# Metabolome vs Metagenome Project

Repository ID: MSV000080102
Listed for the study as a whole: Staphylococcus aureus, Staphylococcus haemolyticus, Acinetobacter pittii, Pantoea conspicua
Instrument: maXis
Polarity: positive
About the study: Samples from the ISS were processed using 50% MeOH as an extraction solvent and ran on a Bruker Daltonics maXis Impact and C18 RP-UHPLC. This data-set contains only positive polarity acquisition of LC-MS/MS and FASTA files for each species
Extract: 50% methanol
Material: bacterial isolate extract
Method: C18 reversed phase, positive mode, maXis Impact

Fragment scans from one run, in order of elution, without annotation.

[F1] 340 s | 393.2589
<msms>
  <ion MZ="107.079" height="3"/>
  <ion MZ="116.067" height="5"/>
  <ion MZ="150.081" height="5"/>
  <ion MZ="193.085" height="3"/>
  <ion MZ="194.071" height="10"/>
  <ion MZ="199.105" height="3"/>
  <ion MZ="211.101" height="4"/>
  <ion MZ="253.078" height="3"/>
  <ion MZ="373.207" height="2"/>
  <ion MZ="393.258" height="100"/>
</msms>

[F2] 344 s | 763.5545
<msms>
  <ion MZ="86.097" height="10"/>
  <ion MZ="120.080" height="7"/>
  <ion MZ="173.128" height="6"/>
  <ion MZ="244.094" height="8"/>
  <ion MZ="393.271" height="100"/>
  <ion MZ="394.279" height="41"/>
  <ion MZ="395.278" height="6"/>
  <ion MZ="415.708" height="6"/>
  <ion MZ="439.363" height="7"/>
  <ion MZ="743.423" height="6"/>
</msms>

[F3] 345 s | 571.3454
<msms>
  <ion MZ="133.091" height="36"/>
  <ion MZ="147.087" height="36"/>
  <ion MZ="162.104" height="19"/>
  <ion MZ="166.094" height="22"/>
  <ion MZ="175.117" height="29"/>
  <ion MZ="177.119" height="25"/>
  <ion MZ="271.154" height="30"/>
  <ion MZ="569.340" height="46"/>
  <ion MZ="569.667" height="20"/>
  <ion MZ="571.343" height="100"/>
</msms>

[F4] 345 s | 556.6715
<msms>
  <ion MZ="89.061" height="51"/>
  <ion MZ="133.071" height="63"/>
  <ion MZ="133.087" height="66"/>
  <ion MZ="161.100" height="52"/>
  <ion MZ="188.106" height="61"/>
  <ion MZ="199.103" height="74"/>
  <ion MZ="241.139" height="59"/>
  <ion MZ="299.176" height="52"/>
  <ion MZ="554.661" height="60"/>
  <ion MZ="554.990" height="100"/>
</msms>

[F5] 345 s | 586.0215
<msms>
  <ion MZ="120.083" height="27"/>
  <ion MZ="129.103" height="28"/>
  <ion MZ="133.087" height="22"/>
  <ion MZ="166.097" height="34"/>
  <ion MZ="327.232" height="19"/>
  <ion MZ="375.203" height="19"/>
  <ion MZ="397.732" height="25"/>
  <ion MZ="574.154" height="16"/>
  <ion MZ="584.018" height="38"/>
  <ion MZ="586.021" height="100"/>
</msms>

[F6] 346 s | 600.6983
<msms>
  <ion MZ="121.072" height="12"/>
  <ion MZ="133.065" height="14"/>
  <ion MZ="133.094" height="12"/>
  <ion MZ="147.086" height="22"/>
  <ion MZ="177.123" height="25"/>
  <ion MZ="262.130" height="14"/>
  <ion MZ="277.103" height="18"/>
  <ion MZ="598.686" height="18"/>
  <ion MZ="599.023" height="15"/>
  <ion MZ="600.696" height="100"/>
</msms>

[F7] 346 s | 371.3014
<msms>
  <ion MZ="112.078" height="100"/>
  <ion MZ="115.090" height="47"/>
  <ion MZ="116.074" height="26"/>
  <ion MZ="126.093" height="12"/>
  <ion MZ="130.090" height="20"/>
  <ion MZ="172.102" height="13"/>
  <ion MZ="189.129" height="47"/>
  <ion MZ="190.133" height="12"/>
  <ion MZ="352.295" height="18"/>
  <ion MZ="369.312" height="14"/>
</msms>

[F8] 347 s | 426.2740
<msms>
  <ion MZ="81.072" height="6"/>
  <ion MZ="95.087" height="6"/>
  <ion MZ="103.078" height="6"/>
  <ion MZ="128.075" height="6"/>
  <ion MZ="173.100" height="6"/>
  <ion MZ="229.227" height="6"/>
  <ion MZ="254.253" height="13"/>
  <ion MZ="257.220" height="12"/>
  <ion MZ="285.251" height="100"/>
  <ion MZ="286.254" height="11"/>
</msms>

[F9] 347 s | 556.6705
<msms>
  <ion MZ="80.057" height="34"/>
  <ion MZ="103.067" height="44"/>
  <ion MZ="133.088" height="61"/>
  <ion MZ="144.078" height="46"/>
  <ion MZ="147.083" height="43"/>
  <ion MZ="161.103" height="43"/>
  <ion MZ="188.104" height="49"/>
  <ion MZ="277.104" height="36"/>
  <ion MZ="554.992" height="47"/>
  <ion MZ="556.665" height="100"/>
</msms>

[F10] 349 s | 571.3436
<msms>
  <ion MZ="129.106" height="24"/>
  <ion MZ="133.069" height="25"/>
  <ion MZ="166.096" height="26"/>
  <ion MZ="240.121" height="29"/>
  <ion MZ="287.153" height="25"/>
  <ion MZ="437.203" height="59"/>
  <ion MZ="438.204" height="32"/>
  <ion MZ="479.259" height="24"/>
  <ion MZ="569.331" height="24"/>
  <ion MZ="571.336" height="100"/>
</msms>

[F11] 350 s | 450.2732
<msms>
  <ion MZ="95.088" height="7"/>
  <ion MZ="120.967" height="12"/>
  <ion MZ="195.008" height="13"/>
  <ion MZ="217.207" height="7"/>
  <ion MZ="278.252" height="11"/>
  <ion MZ="285.251" height="33"/>
  <ion MZ="309.250" height="26"/>
  <ion MZ="387.204" height="9"/>
  <ion MZ="405.209" height="100"/>
  <ion MZ="406.212" height="22"/>
</msms>

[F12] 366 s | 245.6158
<msms>
  <ion MZ="118.921" height="21"/>
  <ion MZ="120.085" height="22"/>
  <ion MZ="124.088" height="21"/>
  <ion MZ="136.931" height="100"/>
  <ion MZ="142.079" height="16"/>
  <ion MZ="146.065" height="20"/>
  <ion MZ="154.943" height="50"/>
  <ion MZ="172.951" height="35"/>
  <ion MZ="210.971" height="16"/>
  <ion MZ="229.108" height="14"/>
</msms>

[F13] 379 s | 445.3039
<msms>
  <ion MZ="112.077" height="6"/>
  <ion MZ="119.082" height="7"/>
  <ion MZ="120.081" height="6"/>
  <ion MZ="147.115" height="7"/>
  <ion MZ="189.126" height="6"/>
  <ion MZ="194.079" height="13"/>
  <ion MZ="211.103" height="7"/>
  <ion MZ="297.143" height="6"/>
  <ion MZ="443.286" height="8"/>
  <ion MZ="445.304" height="100"/>
</msms>

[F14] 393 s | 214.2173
<msms>
  <ion MZ="60.996" height="8"/>
  <ion MZ="86.060" height="9"/>
  <ion MZ="88.073" height="10"/>
  <ion MZ="116.106" height="13"/>
  <ion MZ="122.055" height="8"/>
  <ion MZ="159.082" height="8"/>
  <ion MZ="194.088" height="9"/>
  <ion MZ="195.946" height="8"/>
  <ion MZ="202.951" height="9"/>
  <ion MZ="214.217" height="100"/>
</msms>

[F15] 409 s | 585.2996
<msms>
  <ion MZ="247.207" height="20"/>
  <ion MZ="327.121" height="18"/>
  <ion MZ="536.225" height="21"/>
  <ion MZ="551.320" height="71"/>
  <ion MZ="551.656" height="76"/>
  <ion MZ="551.990" height="39"/>
  <ion MZ="552.324" height="35"/>
  <ion MZ="583.375" height="18"/>
  <ion MZ="583.629" height="27"/>
  <ion MZ="585.299" height="100"/>
</msms>

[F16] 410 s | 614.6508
<msms>
  <ion MZ="89.060" height="31"/>
  <ion MZ="177.114" height="30"/>
  <ion MZ="495.260" height="28"/>
  <ion MZ="570.624" height="25"/>
  <ion MZ="573.336" height="54"/>
  <ion MZ="580.670" height="98"/>
  <ion MZ="581.004" height="96"/>
  <ion MZ="581.341" height="58"/>
  <ion MZ="581.675" height="26"/>
  <ion MZ="614.649" height="100"/>
</msms>

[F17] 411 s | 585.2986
<msms>
  <ion MZ="166.084" height="22"/>
  <ion MZ="349.232" height="17"/>
  <ion MZ="407.205" height="18"/>
  <ion MZ="451.223" height="22"/>
  <ion MZ="529.246" height="18"/>
  <ion MZ="551.160" height="17"/>
  <ion MZ="551.320" height="28"/>
  <ion MZ="551.646" height="39"/>
  <ion MZ="551.983" height="31"/>
  <ion MZ="585.300" height="100"/>
</msms>

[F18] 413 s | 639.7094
<msms>
  <ion MZ="102.068" height="9"/>
  <ion MZ="133.086" height="10"/>
  <ion MZ="147.079" height="8"/>
  <ion MZ="177.112" height="12"/>
  <ion MZ="495.261" height="9"/>
  <ion MZ="595.348" height="9"/>
  <ion MZ="610.016" height="12"/>
  <ion MZ="610.359" height="8"/>
  <ion MZ="611.022" height="9"/>
  <ion MZ="639.706" height="100"/>
</msms>

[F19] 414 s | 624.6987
<msms>
  <ion MZ="133.086" height="6"/>
  <ion MZ="477.989" height="5"/>
  <ion MZ="540.006" height="13"/>
  <ion MZ="622.028" height="100"/>
  <ion MZ="623.031" height="25"/>
  <ion MZ="624.696" height="26"/>
</msms>

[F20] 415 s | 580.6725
<msms>
  <ion MZ="121.063" height="8"/>
  <ion MZ="133.086" height="10"/>
  <ion MZ="144.076" height="8"/>
  <ion MZ="247.205" height="7"/>
  <ion MZ="271.155" height="7"/>
  <ion MZ="451.230" height="10"/>
  <ion MZ="495.257" height="7"/>
  <ion MZ="578.670" height="12"/>
  <ion MZ="579.000" height="6"/>
  <ion MZ="580.672" height="100"/>
</msms>

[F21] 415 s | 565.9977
<msms>
  <ion MZ="121.066" height="7"/>
  <ion MZ="133.086" height="14"/>
  <ion MZ="177.113" height="10"/>
  <ion MZ="188.101" height="8"/>
  <ion MZ="247.206" height="8"/>
  <ion MZ="451.231" height="7"/>
  <ion MZ="495.252" height="9"/>
  <ion MZ="563.989" height="13"/>
  <ion MZ="564.320" height="14"/>
  <ion MZ="565.995" height="100"/>
</msms>

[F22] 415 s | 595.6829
<msms>
  <ion MZ="133.087" height="9"/>
  <ion MZ="147.083" height="7"/>
  <ion MZ="189.044" height="7"/>
  <ion MZ="247.208" height="6"/>
  <ion MZ="407.207" height="10"/>
  <ion MZ="452.231" height="7"/>
  <ion MZ="551.651" height="18"/>
  <ion MZ="593.366" height="7"/>
  <ion MZ="593.677" height="9"/>
  <ion MZ="595.679" height="100"/>
</msms>

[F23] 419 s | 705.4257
<msms>
  <ion MZ="89.060" height="2"/>
  <ion MZ="102.068" height="2"/>
  <ion MZ="133.085" height="4"/>
  <ion MZ="177.111" height="3"/>
  <ion MZ="221.144" height="3"/>
  <ion MZ="247.207" height="3"/>
  <ion MZ="271.156" height="2"/>
  <ion MZ="702.423" height="3"/>
  <ion MZ="702.431" height="2"/>
  <ion MZ="705.426" height="100"/>
</msms>

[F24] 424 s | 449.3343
<msms>
  <ion MZ="102.054" height="7"/>
  <ion MZ="193.091" height="8"/>
  <ion MZ="194.079" height="13"/>
  <ion MZ="197.097" height="5"/>
  <ion MZ="209.130" height="9"/>
  <ion MZ="348.404" height="6"/>
  <ion MZ="351.129" height="6"/>
  <ion MZ="391.372" height="7"/>
  <ion MZ="392.211" height="8"/>
  <ion MZ="449.335" height="100"/>
</msms>

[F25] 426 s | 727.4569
<msms>
  <ion MZ="89.057" height="1"/>
  <ion MZ="247.201" height="1"/>
  <ion MZ="291.236" height="1"/>
  <ion MZ="391.204" height="1"/>
  <ion MZ="495.051" height="1"/>
  <ion MZ="496.268" height="1"/>
  <ion MZ="517.142" height="1"/>
  <ion MZ="641.353" height="1"/>
  <ion MZ="690.437" height="1"/>
  <ion MZ="727.459" height="100"/>
</msms>

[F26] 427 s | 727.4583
<msms>
  <ion MZ="271.155" height="1"/>
  <ion MZ="335.122" height="1"/>
  <ion MZ="342.209" height="1"/>
  <ion MZ="345.240" height="1"/>
  <ion MZ="346.240" height="1"/>
  <ion MZ="363.245" height="1"/>
  <ion MZ="425.230" height="1"/>
  <ion MZ="430.250" height="1"/>
  <ion MZ="641.353" height="1"/>
  <ion MZ="727.459" height="100"/>
</msms>

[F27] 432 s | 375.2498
<msms>
  <ion MZ="109.100" height="6"/>
  <ion MZ="191.148" height="5"/>
  <ion MZ="249.110" height="6"/>
  <ion MZ="277.096" height="6"/>
  <ion MZ="282.290" height="5"/>
  <ion MZ="303.170" height="5"/>
  <ion MZ="325.254" height="6"/>
  <ion MZ="339.280" height="6"/>
  <ion MZ="373.216" height="12"/>
  <ion MZ="375.250" height="100"/>
</msms>

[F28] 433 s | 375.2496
<msms>
  <ion MZ="106.048" height="7"/>
  <ion MZ="109.065" height="7"/>
  <ion MZ="186.008" height="7"/>
  <ion MZ="235.085" height="7"/>
  <ion MZ="249.109" height="11"/>
  <ion MZ="255.254" height="7"/>
  <ion MZ="281.199" height="9"/>
  <ion MZ="289.165" height="8"/>
  <ion MZ="307.179" height="8"/>
  <ion MZ="375.251" height="100"/>
</msms>

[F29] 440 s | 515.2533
<msms>
  <ion MZ="161.109" height="1"/>
  <ion MZ="253.181" height="1"/>
  <ion MZ="276.230" height="1"/>
  <ion MZ="291.197" height="2"/>
  <ion MZ="311.162" height="1"/>
  <ion MZ="331.224" height="9"/>
  <ion MZ="332.227" height="5"/>
  <ion MZ="393.217" height="1"/>
  <ion MZ="447.221" height="1"/>
  <ion MZ="515.252" height="100"/>
</msms>

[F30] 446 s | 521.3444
<msms>
  <ion MZ="164.932" height="5"/>
  <ion MZ="171.060" height="6"/>
  <ion MZ="195.006" height="5"/>
  <ion MZ="225.073" height="4"/>
  <ion MZ="243.115" height="6"/>
  <ion MZ="271.013" height="6"/>
  <ion MZ="327.289" height="5"/>
  <ion MZ="421.216" height="4"/>
  <ion MZ="503.259" height="5"/>
  <ion MZ="521.345" height="100"/>
</msms>

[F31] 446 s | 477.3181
<msms>
  <ion MZ="155.082" height="6"/>
  <ion MZ="162.995" height="6"/>
  <ion MZ="191.100" height="5"/>
  <ion MZ="197.117" height="5"/>
  <ion MZ="225.070" height="14"/>
  <ion MZ="227.066" height="10"/>
  <ion MZ="262.924" height="6"/>
  <ion MZ="337.159" height="7"/>
  <ion MZ="343.229" height="7"/>
  <ion MZ="477.318" height="100"/>
</msms>

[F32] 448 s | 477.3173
<msms>
  <ion MZ="191.106" height="8"/>
  <ion MZ="199.096" height="9"/>
  <ion MZ="225.067" height="25"/>
  <ion MZ="226.068" height="9"/>
  <ion MZ="234.053" height="6"/>
  <ion MZ="271.025" height="6"/>
  <ion MZ="322.246" height="9"/>
  <ion MZ="343.217" height="7"/>
  <ion MZ="475.353" height="11"/>
  <ion MZ="477.317" height="100"/>
</msms>

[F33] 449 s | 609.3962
<msms>
  <ion MZ="166.085" height="12"/>
  <ion MZ="166.119" height="7"/>
  <ion MZ="297.241" height="9"/>
  <ion MZ="301.142" height="11"/>
  <ion MZ="309.238" height="10"/>
  <ion MZ="322.274" height="14"/>
  <ion MZ="327.222" height="10"/>
  <ion MZ="339.247" height="12"/>
  <ion MZ="607.424" height="8"/>
  <ion MZ="609.394" height="100"/>
</msms>

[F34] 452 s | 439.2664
<msms>
  <ion MZ="135.080" height="6"/>
  <ion MZ="149.133" height="5"/>
  <ion MZ="163.114" height="5"/>
  <ion MZ="191.107" height="100"/>
  <ion MZ="192.112" height="11"/>
  <ion MZ="193.162" height="5"/>
  <ion MZ="216.070" height="5"/>
  <ion MZ="297.170" height="6"/>
  <ion MZ="299.256" height="13"/>
  <ion MZ="439.265" height="13"/>
</msms>

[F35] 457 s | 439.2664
<msms>
  <ion MZ="85.026" height="4"/>
  <ion MZ="119.049" height="5"/>
  <ion MZ="159.084" height="5"/>
  <ion MZ="191.107" height="56"/>
  <ion MZ="192.110" height="10"/>
  <ion MZ="201.162" height="7"/>
  <ion MZ="299.259" height="9"/>
  <ion MZ="339.245" height="4"/>
  <ion MZ="437.191" height="8"/>
  <ion MZ="439.265" height="100"/>
</msms>

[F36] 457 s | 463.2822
<msms>
  <ion MZ="125.076" height="11"/>
  <ion MZ="163.000" height="15"/>
  <ion MZ="166.082" height="15"/>
  <ion MZ="273.184" height="18"/>
  <ion MZ="287.197" height="40"/>
  <ion MZ="288.198" height="22"/>
  <ion MZ="302.260" height="11"/>
  <ion MZ="361.232" height="21"/>
  <ion MZ="461.244" height="11"/>
  <ion MZ="463.282" height="100"/>
</msms>

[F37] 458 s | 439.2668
<msms>
  <ion MZ="135.084" height="18"/>
  <ion MZ="159.088" height="14"/>
  <ion MZ="172.973" height="14"/>
  <ion MZ="191.109" height="80"/>
  <ion MZ="205.085" height="19"/>
  <ion MZ="278.170" height="14"/>
  <ion MZ="299.251" height="27"/>
  <ion MZ="396.264" height="22"/>
  <ion MZ="437.189" height="20"/>
  <ion MZ="439.266" height="100"/>
</msms>

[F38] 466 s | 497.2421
<msms>
  <ion MZ="133.102" height="7"/>
  <ion MZ="136.059" height="4"/>
  <ion MZ="145.020" height="3"/>
  <ion MZ="301.137" height="4"/>
  <ion MZ="317.212" height="3"/>
  <ion MZ="453.258" height="4"/>
  <ion MZ="454.266" height="4"/>
  <ion MZ="455.283" height="4"/>
  <ion MZ="479.223" height="5"/>
  <ion MZ="497.243" height="100"/>
</msms>

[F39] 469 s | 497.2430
<msms>
  <ion MZ="48.066" height="8"/>
  <ion MZ="97.099" height="7"/>
  <ion MZ="127.112" height="8"/>
  <ion MZ="196.024" height="9"/>
  <ion MZ="205.123" height="9"/>
  <ion MZ="222.909" height="8"/>
  <ion MZ="313.212" height="11"/>
  <ion MZ="460.268" height="8"/>
  <ion MZ="494.303" height="8"/>
  <ion MZ="497.241" height="100"/>
</msms>

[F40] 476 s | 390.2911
<msms>
  <ion MZ="103.052" height="10"/>
  <ion MZ="120.078" height="100"/>
  <ion MZ="121.081" height="11"/>
  <ion MZ="131.051" height="4"/>
  <ion MZ="166.083" height="23"/>
</msms>

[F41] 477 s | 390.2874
<msms>
  <ion MZ="103.050" height="10"/>
  <ion MZ="120.077" height="100"/>
  <ion MZ="121.080" height="11"/>
  <ion MZ="131.044" height="4"/>
  <ion MZ="149.053" height="5"/>
  <ion MZ="166.081" height="23"/>
</msms>

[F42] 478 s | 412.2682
<msms>
  <ion MZ="102.022" height="10"/>
  <ion MZ="108.123" height="10"/>
  <ion MZ="109.107" height="13"/>
  <ion MZ="123.112" height="10"/>
  <ion MZ="188.061" height="28"/>
  <ion MZ="300.184" height="12"/>
  <ion MZ="317.193" height="10"/>
  <ion MZ="327.215" height="12"/>
  <ion MZ="328.209" height="10"/>
  <ion MZ="412.268" height="100"/>
</msms>

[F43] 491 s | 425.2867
<msms>
  <ion MZ="105.070" height="9"/>
  <ion MZ="109.102" height="10"/>
  <ion MZ="111.079" height="9"/>
  <ion MZ="112.081" height="12"/>
  <ion MZ="141.090" height="9"/>
  <ion MZ="158.964" height="9"/>
  <ion MZ="163.104" height="9"/>
  <ion MZ="218.932" height="15"/>
  <ion MZ="423.216" height="9"/>
  <ion MZ="425.289" height="100"/>
</msms>

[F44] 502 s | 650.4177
<msms>
  <ion MZ="301.208" height="20"/>
  <ion MZ="321.244" height="16"/>
  <ion MZ="322.253" height="20"/>
  <ion MZ="327.225" height="15"/>
  <ion MZ="351.250" height="28"/>
  <ion MZ="352.258" height="13"/>
  <ion MZ="373.233" height="40"/>
  <ion MZ="647.467" height="50"/>
  <ion MZ="648.472" height="41"/>
  <ion MZ="650.422" height="100"/>
</msms>

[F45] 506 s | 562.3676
<msms>
  <ion MZ="89.072" height="10"/>
  <ion MZ="152.873" height="10"/>
  <ion MZ="233.089" height="12"/>
  <ion MZ="303.226" height="14"/>
  <ion MZ="520.263" height="10"/>
  <ion MZ="559.128" height="61"/>
  <ion MZ="559.416" height="25"/>
  <ion MZ="560.132" height="47"/>
  <ion MZ="560.222" height="10"/>
  <ion MZ="562.369" height="100"/>
</msms>

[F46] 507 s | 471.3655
<msms>
  <ion MZ="167.130" height="8"/>
  <ion MZ="177.060" height="7"/>
  <ion MZ="225.069" height="7"/>
  <ion MZ="299.258" height="8"/>
  <ion MZ="301.211" height="7"/>
  <ion MZ="345.227" height="7"/>
  <ion MZ="363.176" height="13"/>
  <ion MZ="423.314" height="7"/>
  <ion MZ="455.169" height="7"/>
  <ion MZ="471.365" height="100"/>
</msms>

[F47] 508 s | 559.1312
<msms>
  <ion MZ="147.115" height="8"/>
  <ion MZ="224.062" height="9"/>
  <ion MZ="226.057" height="8"/>
  <ion MZ="227.045" height="8"/>
  <ion MZ="301.064" height="12"/>
  <ion MZ="301.211" height="56"/>
  <ion MZ="302.056" height="12"/>
  <ion MZ="302.212" height="9"/>
  <ion MZ="519.262" height="9"/>
  <ion MZ="559.128" height="100"/>
</msms>

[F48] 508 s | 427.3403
<msms>
  <ion MZ="117.000" height="9"/>
  <ion MZ="133.102" height="9"/>
  <ion MZ="139.066" height="10"/>
  <ion MZ="215.130" height="9"/>
  <ion MZ="280.922" height="10"/>
  <ion MZ="301.138" height="9"/>
  <ion MZ="316.257" height="9"/>
  <ion MZ="324.322" height="19"/>
  <ion MZ="425.257" height="16"/>
  <ion MZ="427.337" height="100"/>
</msms>

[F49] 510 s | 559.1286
<msms>
  <ion MZ="223.061" height="13"/>
  <ion MZ="229.080" height="13"/>
  <ion MZ="239.150" height="13"/>
  <ion MZ="240.914" height="17"/>
  <ion MZ="247.022" height="12"/>
  <ion MZ="257.170" height="13"/>
  <ion MZ="301.209" height="100"/>
  <ion MZ="302.213" height="25"/>
  <ion MZ="339.877" height="12"/>
  <ion MZ="559.126" height="79"/>
</msms>

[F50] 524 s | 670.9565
<msms>
  <ion MZ="101.058" height="11"/>
  <ion MZ="117.094" height="11"/>
  <ion MZ="217.074" height="11"/>
  <ion MZ="254.068" height="11"/>
  <ion MZ="302.966" height="13"/>
  <ion MZ="343.125" height="11"/>
  <ion MZ="344.235" height="15"/>
  <ion MZ="667.417" height="11"/>
  <ion MZ="669.417" height="11"/>
  <ion MZ="670.958" height="100"/>
</msms>

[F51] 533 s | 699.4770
<msms>
  <ion MZ="87.046" height="12"/>
  <ion MZ="117.094" height="11"/>
  <ion MZ="240.915" height="10"/>
  <ion MZ="302.212" height="9"/>
  <ion MZ="370.973" height="10"/>
  <ion MZ="379.243" height="10"/>
  <ion MZ="381.236" height="9"/>
  <ion MZ="481.024" height="14"/>
  <ion MZ="551.495" height="13"/>
  <ion MZ="699.479" height="100"/>
</msms>

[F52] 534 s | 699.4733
<msms>
  <ion MZ="101.062" height="14"/>
  <ion MZ="102.068" height="14"/>
  <ion MZ="159.110" height="13"/>
  <ion MZ="267.161" height="17"/>
  <ion MZ="387.096" height="12"/>
  <ion MZ="404.073" height="12"/>
  <ion MZ="489.774" height="12"/>
  <ion MZ="551.304" height="12"/>
  <ion MZ="653.895" height="12"/>
  <ion MZ="699.471" height="100"/>
</msms>

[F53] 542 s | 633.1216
<msms>
  <ion MZ="175.086" height="11"/>
  <ion MZ="223.053" height="13"/>
  <ion MZ="329.228" height="34"/>
  <ion MZ="355.226" height="12"/>
  <ion MZ="356.049" height="17"/>
  <ion MZ="357.051" height="22"/>
  <ion MZ="358.050" height="15"/>
  <ion MZ="631.414" height="15"/>
  <ion MZ="631.456" height="16"/>
  <ion MZ="633.119" height="100"/>
</msms>

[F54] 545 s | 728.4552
<msms>
  <ion MZ="121.025" height="8"/>
  <ion MZ="272.081" height="7"/>
  <ion MZ="352.198" height="7"/>
  <ion MZ="519.235" height="7"/>
  <ion MZ="658.385" height="7"/>
  <ion MZ="685.397" height="14"/>
  <ion MZ="724.936" height="11"/>
  <ion MZ="725.425" height="9"/>
  <ion MZ="725.927" height="7"/>
  <ion MZ="728.454" height="100"/>
</msms>

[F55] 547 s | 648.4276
<msms>
  <ion MZ="95.082" height="38"/>
  <ion MZ="109.093" height="15"/>
  <ion MZ="179.164" height="15"/>
  <ion MZ="240.220" height="26"/>
  <ion MZ="311.251" height="17"/>
  <ion MZ="480.416" height="16"/>
  <ion MZ="501.972" height="13"/>
  <ion MZ="507.413" height="100"/>
  <ion MZ="508.417" height="57"/>
  <ion MZ="646.324" height="15"/>
</msms>

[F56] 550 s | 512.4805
<msms>
  <ion MZ="174.028" height="16"/>
  <ion MZ="184.883" height="13"/>
  <ion MZ="228.218" height="20"/>
  <ion MZ="245.050" height="13"/>
  <ion MZ="256.251" height="100"/>
  <ion MZ="257.253" height="26"/>
  <ion MZ="274.259" height="31"/>
  <ion MZ="283.250" height="88"/>
  <ion MZ="284.256" height="21"/>
  <ion MZ="512.479" height="68"/>
</msms>

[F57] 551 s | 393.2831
<msms>
  <ion MZ="92.113" height="8"/>
  <ion MZ="149.017" height="100"/>
  <ion MZ="149.062" height="6"/>
  <ion MZ="150.022" height="16"/>
  <ion MZ="161.126" height="6"/>
  <ion MZ="167.031" height="7"/>
  <ion MZ="227.174" height="6"/>
  <ion MZ="231.053" height="11"/>
  <ion MZ="349.221" height="6"/>
  <ion MZ="393.283" height="29"/>
</msms>

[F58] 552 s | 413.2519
<msms>
  <ion MZ="91.051" height="13"/>
  <ion MZ="113.094" height="16"/>
  <ion MZ="184.886" height="21"/>
  <ion MZ="189.010" height="21"/>
  <ion MZ="216.054" height="13"/>
  <ion MZ="301.130" height="37"/>
  <ion MZ="302.128" height="21"/>
  <ion MZ="341.149" height="14"/>
  <ion MZ="411.288" height="17"/>
  <ion MZ="413.253" height="100"/>
</msms>

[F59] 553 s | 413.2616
<msms>
  <ion MZ="74.098" height="13"/>
  <ion MZ="119.084" height="13"/>
  <ion MZ="123.114" height="13"/>
  <ion MZ="136.059" height="15"/>
  <ion MZ="153.026" height="12"/>
  <ion MZ="189.010" height="28"/>
  <ion MZ="301.137" height="77"/>
  <ion MZ="302.142" height="18"/>
  <ion MZ="411.470" height="24"/>
  <ion MZ="413.262" height="100"/>
</msms>

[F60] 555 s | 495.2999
<msms>
  <ion MZ="90.979" height="12"/>
  <ion MZ="97.101" height="10"/>
  <ion MZ="158.967" height="11"/>
  <ion MZ="194.999" height="10"/>
  <ion MZ="233.008" height="11"/>
  <ion MZ="242.848" height="20"/>
  <ion MZ="244.931" height="11"/>
  <ion MZ="449.082" height="10"/>
  <ion MZ="465.289" height="11"/>
  <ion MZ="495.301" height="100"/>
</msms>
